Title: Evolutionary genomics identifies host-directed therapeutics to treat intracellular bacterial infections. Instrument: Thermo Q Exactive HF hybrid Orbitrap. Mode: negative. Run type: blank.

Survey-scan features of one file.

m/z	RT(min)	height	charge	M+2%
297.1531	4.13	5.2e4	-	-
255.0263	4.13	7.4e4	-	-
204.9932	4.14	6.0e4	-	-
112.9642	4.15	1.2e5	-	-
218.9567	4.15	1.2e5	-	-
298.9958	4.15	5.4e4	-	-
209.0042	4.15	2.2e5	-	-
92.9957	4.16	1.8e5	-	-
191.0137	4.16	1.0e5	-	-
189.0769	4.16	4.8e4	-	-
216.9441	4.16	9.6e4	-	-
221.0045	4.16	6.1e4	-	-
140.9862	4.17	1.9e5	-	-
152.9969	4.17	5.7e4	-	-
206.9887	4.17	5.4e4	-	-
113.0082	4.18	1.1e5	-	-
122.9757	4.24	3.7e5	-	-
113.0076	4.25	1.1e5	-	-
140.9862	4.27	2.6e5	-	-
530.2894	4.27	5.2e4	-	-
112.9885	4.31	8.5e4	-	-
89.0407	4.31	7.1e4	-	-
113.0088	4.31	6.2e4	-	-
233.8083	4.34	5.8e4	-	-
140.9861	4.35	1.9e5	-	-
78.9189	4.35	6.1e4	-	-
178.8152	4.36	7.2e4	-	-
176.0655	4.36	6.2e4	-	-
176.8173	4.37	5.2e4	-	-
112.9631	4.37	9.1e4	-	-
127.0012	4.38	2.1e5	-	-
80.9169	4.38	7.8e4	-	-
113.0087	4.40	6.7e4	-	-
112.9810	4.41	4.7e4	-	-
68.9958	4.42	3.5e5	-	-
529.2772	4.42	5.1e4	-	-
232.1070	4.43	5.0e4	-	-
447.1347	4.46	1.2e5	1	-
112.9883	4.49	9.4e4	-	-
528.2736	4.49	1.7e5	-	-
